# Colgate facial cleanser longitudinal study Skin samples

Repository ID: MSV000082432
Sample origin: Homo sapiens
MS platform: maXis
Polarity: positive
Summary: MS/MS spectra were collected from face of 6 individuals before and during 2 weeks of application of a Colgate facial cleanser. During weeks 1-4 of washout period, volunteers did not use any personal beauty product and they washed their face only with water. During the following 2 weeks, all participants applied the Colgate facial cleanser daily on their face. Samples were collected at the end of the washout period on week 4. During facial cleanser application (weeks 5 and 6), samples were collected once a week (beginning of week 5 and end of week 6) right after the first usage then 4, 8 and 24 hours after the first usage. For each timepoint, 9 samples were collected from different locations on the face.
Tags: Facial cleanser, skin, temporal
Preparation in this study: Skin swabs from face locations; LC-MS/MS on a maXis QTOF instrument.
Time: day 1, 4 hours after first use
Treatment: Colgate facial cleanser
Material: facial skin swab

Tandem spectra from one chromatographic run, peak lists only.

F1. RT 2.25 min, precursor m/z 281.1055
"mass","Abundance"
"265.1423","48.2"
"264.1245","73.1"
"263.0905","100.0"
"243.0212","53.2"
"237.0470","53.9"
"235.1025","51.8"
"227.1004","60.3"
"213.0488","53.2"
"205.0786","52.5"
"185.0777","92.9"
"167.0785","58.8"
"166.0821","46.1"
"107.0774","50.3"
"98.0319","46.8"

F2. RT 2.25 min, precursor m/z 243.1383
"mass","Abundance"
"201.1659","64.0"
"197.1348","50.9"
"197.1169","100.0"
"182.1167","61.4"
"181.0509","86.8"
"171.1234","61.4"
"166.1159","49.1"
"162.1042","65.8"
"161.1380","52.6"
"161.0949","59.6"
"132.0976","55.3"
"129.0659","46.5"
"95.0362","64.0"
"86.0983","61.4"

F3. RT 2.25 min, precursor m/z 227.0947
"mass","Abundance"
"209.1511","28.1"
"209.1263","28.9"
"209.0811","28.5"
"196.0634","36.4"
"195.0763","43.4"
"191.1780","62.3"
"183.0716","32.9"
"178.0580","93.4"
"169.1207","28.1"
"168.0811","52.2"
"167.0644","100.0"
"166.0536","35.5"
"110.0806","24.1"
"107.0848","25.9"

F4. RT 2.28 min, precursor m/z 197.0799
"mass","Abundance"
"197.0838","100.0"
"182.0596","14.3"
"181.0490","20.1"
"179.1010","5.8"
"174.9754","18.2"
"166.0595","13.0"
"163.0705","4.8"
"155.0714","14.6"
"119.0867","24.9"
"84.0776","16.1"

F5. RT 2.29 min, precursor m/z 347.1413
"mass","Abundance"
"345.1967","7.3"
"345.1426","7.3"
"329.2066","9.4"
"328.2092","17.4"
"311.1807","7.1"
"311.1179","7.4"
"300.1230","9.3"
"257.1022","9.4"
"253.0846","11.0"
"211.0732","9.2"
"211.0473","7.8"
"186.0848","18.5"
"185.0787","100.0"
"86.0963","7.5"

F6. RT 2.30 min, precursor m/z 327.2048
"mass","Abundance"
"325.1772","37.1"
"325.1341","61.7"
"311.1882","61.1"
"309.1810","56.9"
"309.1380","40.1"
"264.0783","40.7"
"239.1456","100.0"
"177.0992","35.9"
"149.0533","43.1"
"145.0878","40.1"
"133.0965","56.9"
"133.0737","37.1"
"118.0904","60.5"
"89.0610","51.5"

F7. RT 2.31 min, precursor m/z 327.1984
"mass","Abundance"
"327.1949","100.0"
"325.2979","20.4"
"325.1642","18.8"
"309.1527","19.9"
"291.1937","19.3"
"275.0084","27.9"
"268.1114","20.2"
"215.1012","19.1"
"211.9714","19.9"
"195.1191","18.2"
"174.0423","18.8"
"173.0457","19.6"
"133.0872","56.3"
"107.0507","29.6"

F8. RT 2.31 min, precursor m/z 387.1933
"mass","Abundance"
"385.1798","25.8"
"371.2260","17.5"
"352.0432","8.8"
"342.1166","9.3"
"334.1505","9.9"
"325.0337","11.2"
"303.0905","9.1"
"208.1365","13.1"
"207.1368","100.0"
"175.0302","9.0"
"161.1319","16.2"
"124.0815","12.7"
"123.0782","13.9"
"95.0816","9.8"

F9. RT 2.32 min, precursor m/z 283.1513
"mass","Abundance"
"283.1500","100.0"
"281.1940","7.9"
"281.1317","14.5"
"267.1214","8.1"
"265.2558","9.8"
"265.1476","24.5"
"248.2533","8.3"
"247.1339","9.9"
"243.2315","10.6"
"199.1503","11.0"
"181.1144","10.2"
"165.1659","8.5"
"151.1265","10.6"
"123.1143","7.9"

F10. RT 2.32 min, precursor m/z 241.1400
"mass","Abundance"
"223.2085","39.3"
"223.1445","50.5"
"223.0975","38.3"
"207.1323","57.0"
"199.0578","54.2"
"196.1436","100.0"
"190.1281","58.9"
"163.1503","64.5"
"163.1122","34.6"
"149.1306","48.6"
"145.0577","56.1"
"141.0878","55.1"
"97.0306","64.5"
"91.0559","47.6"

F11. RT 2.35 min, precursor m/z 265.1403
"mass","Abundance"
"249.1155","100.0"
"249.0424","29.7"
"247.1362","55.0"
"243.0472","24.3"
"242.1093","35.6"
"231.1069","23.0"
"230.0946","23.4"
"213.0859","31.1"
"204.1191","21.6"
"171.0793","32.9"
"159.1291","49.1"
"159.1065","40.5"
"99.0853","30.2"
"84.0410","33.8"

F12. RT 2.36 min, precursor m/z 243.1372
"mass","Abundance"
"225.1429","33.7"
"208.1454","39.0"
"207.1334","60.5"
"201.1809","26.8"
"199.1881","33.2"
"197.1269","100.0"
"197.1061","32.7"
"183.1696","37.1"
"155.0637","31.7"
"150.0052","25.9"
"149.0866","23.9"
"139.1183","30.7"
"132.1077","30.2"
"86.0915","24.9"

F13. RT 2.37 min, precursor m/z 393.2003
"mass","Abundance"
"375.1516","71.8"
"358.1353","63.0"
"281.1154","79.3"
"243.1412","58.7"
"241.1020","73.9"
"241.0627","67.4"
"231.1215","76.1"
"219.1071","91.3"
"203.1391","67.4"
"197.0859","100.0"
"182.0872","82.6"
"167.0319","78.2"
"123.0613","67.4"
"84.0447","95.6"

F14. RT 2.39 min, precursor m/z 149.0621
"mass","Abundance"
"149.0597","100.0"
"139.9887","12.2"
"131.0826","20.5"
"107.0479","14.5"
"105.0377","31.1"
"91.0521","17.4"

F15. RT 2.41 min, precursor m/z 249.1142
"mass","Abundance"
"249.1141","100.0"
"247.0531","8.7"
"205.0751","6.7"
"205.0138","6.0"
"199.0757","7.5"
"189.0950","7.8"
"189.0431","10.4"
"187.0738","7.3"
"178.0630","7.6"
"176.0731","12.2"
"174.0720","8.0"
"171.0795","5.5"
"143.0787","5.8"
"125.0950","8.3"

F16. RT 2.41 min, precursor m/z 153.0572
"mass","Abundance"
"153.0535","100.0"
"129.0141","17.8"
"125.0982","10.1"
"125.0686","17.0"
"112.0452","16.4"
"101.0728","4.2"
"93.0307","51.5"

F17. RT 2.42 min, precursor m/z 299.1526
"mass","Abundance"
"297.1346","57.2"
"285.0911","28.8"
"272.2412","25.8"
"257.2466","48.0"
"245.1274","81.2"
"219.1967","35.8"
"203.1013","26.2"
"203.0691","100.0"
"187.0707","36.2"
"185.0656","27.9"
"150.0609","25.8"
"119.0458","29.2"
"115.0344","28.8"
"95.0825","28.4"

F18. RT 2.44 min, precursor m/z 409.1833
"mass","Abundance"
"409.1775","56.2"
"407.1907","100.0"
"393.2077","8.0"
"392.1840","7.6"
"354.2251","12.6"
"348.1969","7.3"
"295.1307","9.0"
"281.1494","13.9"
"245.1544","7.9"
"235.0914","13.3"
"223.0812","9.7"
"216.0912","8.3"
"215.1397","8.4"
"97.1068","11.0"

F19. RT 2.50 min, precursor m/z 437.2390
"mass","Abundance"
"437.2403","100.0"
"435.2195","9.0"
"419.2055","8.9"
"357.2130","7.1"
"305.0925","5.1"
"282.1601","5.7"
"281.1691","5.4"
"259.0604","6.2"
"252.1430","5.7"
"237.1128","5.0"
"236.1277","7.0"
"235.1212","5.0"
"199.0782","5.2"
"137.0639","5.5"

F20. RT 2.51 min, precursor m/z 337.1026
"mass","Abundance"
"335.1874","100.0"
"319.1126","62.0"
"316.0993","84.5"
"296.1248","38.0"
"276.1072","41.9"
"265.0854","47.3"
"252.0411","41.9"
"218.1239","38.0"
"190.1199","44.2"
"189.0251","50.4"
"151.1108","41.9"
"143.1194","67.4"
"142.9986","57.3"
"123.1232","63.6"

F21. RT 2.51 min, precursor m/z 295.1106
"mass","Abundance"
"279.1836","71.9"
"278.1240","53.8"
"277.0849","75.7"
"255.2338","59.8"
"241.0664","65.1"
"197.0690","70.5"
"175.0779","54.5"
"173.0646","69.7"
"169.0650","58.3"
"145.0490","66.7"
"133.0496","100.0"
"115.0382","68.1"
"95.0491","55.3"
"87.0435","53.0"

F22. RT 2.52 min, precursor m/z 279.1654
"mass","Abundance"
"279.1681","100.0"
"277.2067","24.7"
"261.1387","29.2"
"243.1577","21.0"
"241.1151","21.3"
"237.0235","31.3"
"233.1142","22.3"
"229.9961","23.7"
"192.9823","21.3"
"167.0329","25.1"
"149.0216","32.3"
"95.0876","22.0"
"93.0693","20.6"
"86.1007","44.3"

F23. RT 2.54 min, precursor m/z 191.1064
"mass","Abundance"
"191.1086","100.0"
"174.1072","16.7"
"173.0957","49.3"
"161.0575","18.9"
"150.0849","10.5"
"149.0632","42.2"
"137.0796","10.7"
"131.0514","44.6"
"130.0400","10.9"
"129.0738","15.1"
"127.0453","11.3"
"120.0588","11.6"
"119.0463","13.1"
"107.0522","14.4"

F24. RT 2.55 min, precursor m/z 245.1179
"mass","Abundance"
"245.1194","100.0"
"227.1005","18.7"
"226.1404","16.7"
"204.0716","19.5"
"203.0645","34.4"
"201.1256","22.6"
"187.0703","19.3"
"186.1101","21.1"
"185.0645","25.4"
"184.1038","15.6"
"161.0976","16.3"
"139.1111","14.6"
"117.0889","15.4"
"95.0462","24.8"

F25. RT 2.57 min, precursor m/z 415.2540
"mass","Abundance"
"415.2589","100.0"
"413.2787","4.4"
"413.2247","4.7"
"371.2422","9.5"
"327.2095","7.3"
"283.1884","6.8"
"236.1678","3.8"
"221.1433","12.8"
"216.1216","7.7"
"183.0637","4.1"
"177.1165","22.4"
"134.0874","4.4"
"133.0864","23.0"
"89.0601","6.8"

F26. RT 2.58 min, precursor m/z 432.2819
"mass","Abundance"
"432.2845","88.0"
"416.2594","20.6"
"415.2487","100.0"
"398.1599","9.8"
"397.2417","9.1"
"339.0954","9.2"
"266.1586","8.6"
"252.1329","8.6"
"249.1045","12.5"
"213.1212","8.8"
"177.1142","21.5"
"133.0820","18.7"
"133.0499","14.8"
"131.0679","10.6"

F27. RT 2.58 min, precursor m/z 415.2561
"mass","Abundance"
"415.2601","100.0"
"413.2175","20.8"
"285.7576","12.4"
"283.1766","22.9"
"268.1235","11.7"
"239.1466","19.7"
"239.0968","12.0"
"233.0790","18.8"
"228.1271","12.4"
"220.0866","12.0"
"213.1655","12.0"
"201.1299","13.4"
"177.1114","29.8"
"133.0795","20.1"

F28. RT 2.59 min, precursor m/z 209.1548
"mass","Abundance"
"209.1554","82.2"
"193.0924","19.2"
"192.0825","22.8"
"191.1494","31.4"
"190.1239","23.1"
"173.1293","21.4"
"164.0748","16.9"
"153.0889","27.0"
"151.0872","20.8"
"149.0613","100.0"
"127.0747","53.3"
"111.0817","16.4"
"109.1025","72.2"
"99.0803","38.9"

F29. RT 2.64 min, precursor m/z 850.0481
"mass","Abundance"
"850.0498","36.4"
"809.0009","20.7"
"807.9964","100.0"
"675.9847","14.1"
"605.2189","19.5"
"592.2161","6.5"
"563.1755","6.5"
"543.9722","10.8"
"450.9469","6.9"
"431.9457","7.5"
"431.9178","6.3"
"319.9467","7.0"
"299.9228","12.6"
"181.0546","7.0"

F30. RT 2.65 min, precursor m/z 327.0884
"mass","Abundance"
"327.0918","100.0"
"325.1676","12.5"
"325.1380","7.3"
"309.1067","7.7"
"308.1960","7.9"
"307.1739","7.1"
"305.0969","6.4"
"225.9997","6.7"
"211.0916","8.0"
"205.0551","14.0"
"182.0718","8.3"
"175.0391","68.9"
"165.0597","6.6"
"163.0384","13.9"

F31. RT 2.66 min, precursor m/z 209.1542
"mass","Abundance"
"192.1443","52.4"
"181.0815","51.2"
"177.0454","55.9"
"166.0770","100.0"
"153.0893","77.4"
"149.0699","84.5"
"147.1323","88.1"
"135.1248","60.7"
"131.0652","75.0"
"125.9845","82.1"
"123.1181","52.4"
"123.0731","85.7"
"110.0664","91.7"
"83.0910","70.2"

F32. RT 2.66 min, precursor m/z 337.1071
"mass","Abundance"
"337.1080","100.0"
"335.1393","12.2"
"303.1546","8.2"
"249.1101","8.2"
"236.1014","8.0"
"233.2217","7.7"
"189.0162","8.6"
"181.1288","8.0"
"172.9788","9.6"
"165.0439","8.7"
"139.1191","8.4"
"131.0881","8.0"
"116.0621","9.2"
"99.0428","9.8"

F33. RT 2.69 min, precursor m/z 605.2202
"mass","Abundance"
"605.2115","100.0"
"603.1820","4.8"
"557.1935","3.6"
"507.0634","3.7"
"431.1562","4.2"
"363.1266","3.6"
"323.1371","3.6"
"298.1346","3.7"
"265.1273","4.6"
"250.1131","4.2"
"181.0452","3.5"
"176.0980","4.4"
"173.0938","3.8"
"167.0676","4.6"

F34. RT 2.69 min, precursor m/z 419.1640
"mass","Abundance"
"401.1435","16.8"
"383.1507","19.7"
"371.1672","16.8"
"311.1324","16.9"
"250.1121","21.9"
"249.1045","100.0"
"247.1040","17.3"
"235.1257","21.0"
"235.0913","41.9"
"217.0965","26.1"
"205.0790","34.9"
"191.0611","23.2"
"173.0630","54.4"
"167.0666","16.3"

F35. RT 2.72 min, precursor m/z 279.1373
"mass","Abundance"
"279.1408","100.0"
"272.0037","9.1"
"263.2355","11.9"
"248.0505","11.9"
"241.0840","11.0"
"237.0875","21.1"
"233.1326","13.6"
"225.1517","9.0"
"211.0731","27.7"
"200.0710","10.5"
"199.0719","18.3"
"193.0994","9.9"
"191.1121","9.1"
"123.0468","9.4"

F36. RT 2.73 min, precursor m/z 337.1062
"mass","Abundance"
"337.1090","100.0"
"335.0772","7.2"
"323.0387","7.0"
"317.1833","8.2"
"313.1553","6.3"
"249.1351","9.5"
"237.1102","7.8"
"221.0762","7.3"
"199.1451","6.2"
"188.1055","7.7"
"153.0947","8.5"
"149.1286","6.8"
"127.0688","6.9"
"98.9716","6.8"

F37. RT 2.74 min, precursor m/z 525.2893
"mass","Abundance"
"525.2924","100.0"
"343.1029","6.9"
"323.1590","4.7"
"313.0916","5.1"
"312.1483","4.2"
"281.1261","6.1"
"267.1622","5.7"
"237.1058","5.9"
"237.0833","5.2"
"219.1021","39.6"
"201.0881","5.2"
"193.1252","4.3"
"189.0929","9.7"
"181.0484","26.2"

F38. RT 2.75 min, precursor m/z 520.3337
"mass","Abundance"
"520.3394","100.0"
"505.3199","13.9"
"503.3134","50.7"
"431.1781","12.2"
"267.1568","18.2"
"249.1169","11.6"
"237.1138","15.5"
"220.1062","10.8"
"219.1035","70.4"
"177.1145","28.1"
"174.0656","11.7"
"159.0871","10.6"
"133.0895","28.5"
"89.0606","27.4"

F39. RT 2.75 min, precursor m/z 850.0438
"mass","Abundance"
"850.0542","39.9"
"809.9798","5.3"
"809.0029","16.9"
"807.9972","100.0"
"675.9910","17.8"
"655.9739","5.1"
"583.9766","7.2"
"505.1493","5.8"
"339.9435","5.6"
"307.1552","5.3"
"299.9282","5.2"
"283.1128","5.4"
"247.9293","8.5"
"219.1108","6.4"

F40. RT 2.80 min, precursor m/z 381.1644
"mass","Abundance"
"379.1887","49.1"
"364.1564","54.1"
"363.1470","100.0"
"346.1695","44.0"
"345.1501","69.3"
"323.1511","67.9"
"249.1066","69.3"
"248.1343","32.6"
"233.1175","68.8"
"209.0770","37.2"
"207.0516","41.7"
"181.0505","41.3"
"157.0961","35.3"
"99.0441","42.6"

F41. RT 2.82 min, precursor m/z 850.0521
"mass","Abundance"
"850.0481","52.7"
"809.1406","6.9"
"809.0114","22.9"
"808.0013","100.0"
"675.9736","13.7"
"563.9643","12.2"
"505.1333","10.4"
"451.9587","12.1"
"431.9677","6.4"
"366.2133","6.7"
"329.1111","7.5"
"320.9328","9.4"
"299.9387","9.5"
"236.9811","6.7"

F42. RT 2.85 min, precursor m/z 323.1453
"mass","Abundance"
"307.1692","25.4"
"265.1359","22.0"
"263.1451","16.5"
"263.0115","23.7"
"249.1523","16.5"
"223.1380","16.5"
"183.0411","18.5"
"181.0858","16.8"
"181.0498","100.0"
"176.0815","28.9"
"163.0734","17.3"
"123.0832","19.7"
"96.0810","25.7"
"89.0577","24.6"

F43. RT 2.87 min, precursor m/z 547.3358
"mass","Abundance"
"547.3392","100.0"
"545.2012","25.0"
"503.3147","21.8"
"441.2723","11.1"
"337.1007","12.7"
"307.1584","17.1"
"287.1359","11.1"
"285.1334","23.7"
"267.1663","14.8"
"250.1159","15.1"
"181.0501","11.0"
"177.1134","46.0"
"133.0875","33.1"
"89.0603","16.1"

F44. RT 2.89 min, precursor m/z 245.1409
"mass","Abundance"
"245.1393","100.0"
"243.1718","4.0"
"230.1022","4.6"
"227.1992","3.2"
"227.1239","6.1"
"212.1451","2.9"
"207.1364","3.8"
"189.1083","23.3"
"187.0947","5.8"
"186.0922","3.5"
"185.1152","1.8"
"167.0929","5.7"
"143.1198","3.2"
"125.1005","11.1"

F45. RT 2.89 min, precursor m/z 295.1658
"mass","Abundance"
"295.1636","100.0"
"293.0859","7.8"
"277.1230","10.3"
"255.2331","6.3"
"237.2262","6.5"
"235.0243","6.8"
"217.1582","7.0"
"199.0815","6.3"
"173.1304","6.6"
"170.1349","7.4"
"170.0976","8.1"
"139.0790","6.4"
"139.0515","14.3"
"113.0940","6.8"

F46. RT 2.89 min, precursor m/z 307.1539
"mass","Abundance"
"307.1494","100.0"
"305.1955","5.0"
"305.1613","11.4"
"273.1815","6.1"
"263.1861","8.4"
"254.8688","4.5"
"235.9963","5.6"
"221.1412","5.0"
"209.1456","6.9"
"189.0405","4.7"
"181.0536","4.7"
"145.0435","6.5"
"125.0914","4.2"
"105.0309","6.5"

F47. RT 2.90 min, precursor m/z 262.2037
"mass","Abundance"
"260.0050","12.2"
"259.0974","9.3"
"245.1494","26.8"
"228.1545","17.3"
"227.1709","100.0"
"227.1166","28.8"
"209.1552","28.7"
"189.1246","17.6"
"189.1027","25.9"
"127.1166","26.6"
"127.1018","10.0"
"109.1071","21.4"
"107.0879","9.7"
"97.0986","10.0"

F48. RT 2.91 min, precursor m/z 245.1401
"mass","Abundance"
"227.1182","90.6"
"226.1453","69.0"
"189.1054","100.0"
"173.1124","37.4"
"173.0934","51.5"
"171.1025","8.2"
"153.0864","26.9"
"125.0905","25.7"
"107.0977","36.3"
"97.0982","36.9"
"83.0913","62.0"

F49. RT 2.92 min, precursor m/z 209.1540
"mass","Abundance"
"209.1563","100.0"
"191.1700","39.4"
"191.1058","24.9"
"191.0908","22.0"
"180.0841","21.2"
"167.1371","33.6"
"164.0842","24.1"
"153.0821","21.6"
"127.1213","35.3"
"123.1015","21.2"
"123.0660","23.7"
"105.0315","35.3"
"93.0753","32.0"
"91.0555","40.7"

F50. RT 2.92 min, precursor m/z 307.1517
"mass","Abundance"
"307.1492","100.0"
"305.1492","17.1"
"291.1603","8.9"
"291.1243","7.9"
"289.1359","9.5"
"265.0220","8.3"
"250.1530","12.6"
"231.1452","12.8"
"207.1495","8.3"
"207.1132","10.8"
"158.1063","8.9"
"150.0917","8.6"
"115.0790","21.6"
"95.0771","8.1"

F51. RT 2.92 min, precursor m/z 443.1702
"mass","Abundance"
"441.2720","29.1"
"441.2543","28.8"
"425.2481","25.8"
"424.2306","24.1"
"303.0849","29.4"
"293.1455","100.0"
"290.0956","24.4"
"273.1070","25.1"
"267.1310","29.4"
"259.1412","23.4"
"249.1509","25.4"
"227.0977","24.1"
"123.0476","27.4"
"99.0461","30.1"

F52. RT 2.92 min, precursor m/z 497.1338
"mass","Abundance"
"495.2608","5.5"
"343.1066","16.3"
"325.0964","7.5"
"315.1802","9.2"
"267.1664","11.3"
"199.0656","10.7"
"182.0550","13.3"
"181.0498","100.0"
"167.0698","6.6"

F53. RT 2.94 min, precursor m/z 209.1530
"mass","Abundance"
"191.1437","63.6"
"187.0538","61.7"
"181.0870","44.9"
"179.0623","72.9"
"177.0562","93.5"
"163.1034","51.4"
"153.1288","72.9"
"151.1160","100.0"
"127.1035","45.8"
"127.0754","61.7"
"119.0923","76.7"
"106.0747","90.7"
"105.0687","50.5"
"95.0890","78.5"

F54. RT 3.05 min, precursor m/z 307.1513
"mass","Abundance"
"307.1494","100.0"
"291.1019","22.1"
"290.1456","5.8"
"289.1616","6.8"
"289.1387","8.0"
"263.1123","7.0"
"225.0853","6.9"
"209.1522","5.9"
"193.1286","5.8"
"183.0845","6.3"
"139.0476","7.1"
"133.0933","6.2"
"107.0671","8.3"
"99.0455","6.3"

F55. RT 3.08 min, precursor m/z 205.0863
"mass","Abundance"
"190.0584","87.5"
"189.1084","86.7"
"174.9697","10.7"
"174.0589","22.7"
"173.0557","100.0"
"171.1030","17.6"
"161.0436","35.6"
"145.0531","22.7"
"117.0798","21.0"
"115.0593","27.9"
"111.0844","42.9"
"97.1038","39.9"

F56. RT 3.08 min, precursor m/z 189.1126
"mass","Abundance"
"175.0345","10.5"
"171.0987","49.4"
"161.0903","8.9"
"153.0887","38.4"
"143.1029","9.5"
"135.0776","16.5"
"126.0946","8.0"
"125.0958","100.0"
"107.0904","18.6"
"107.0737","11.0"
"99.0748","17.5"
"98.1336","4.6"
"97.0956","13.3"
"83.0870","11.6"

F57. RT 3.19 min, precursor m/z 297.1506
"mass","Abundance"
"297.1548","71.6"
"295.1688","32.5"
"295.1509","36.8"
"281.1519","20.9"
"281.1292","19.4"
"279.1447","66.0"
"261.1322","32.9"
"257.2456","24.1"
"251.1041","19.0"
"237.0885","100.0"
"211.0733","37.2"
"191.1090","22.9"
"167.1028","20.7"
"133.0645","17.8"

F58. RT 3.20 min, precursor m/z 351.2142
"mass","Abundance"
"351.2101","100.0"
"349.1835","29.6"
"275.1387","10.1"
"271.0464","12.3"
"249.1859","13.0"
"238.0730","9.8"
"203.1315","8.2"
"187.1163","11.6"
"175.1134","8.4"
"149.0957","8.2"
"147.0771","9.3"
"139.0781","8.8"
"107.0847","11.5"
"95.0472","12.9"

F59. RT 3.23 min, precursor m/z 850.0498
"mass","Abundance"
"850.0540","47.9"
"810.0151","7.0"
"808.9977","28.6"
"807.9966","100.0"
"675.9740","19.1"
"543.9737","5.6"
"456.0235","5.7"
"451.9550","6.0"
"431.9495","6.9"
"341.1446","5.6"
"325.1960","6.4"
"319.9263","5.3"
"245.9304","9.6"
"181.0497","7.7"

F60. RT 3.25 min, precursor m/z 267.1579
"mass","Abundance"
"267.1559","100.0"
"250.1173","12.0"
"249.1585","16.0"
"249.1115","76.5"
"233.1568","20.1"
"231.1478","13.6"
"231.1048","13.2"
"221.1136","20.4"
"203.1398","17.5"
"183.1197","14.1"
"161.1313","10.7"
"161.1008","11.2"
"151.1091","13.2"
"93.0678","12.7"
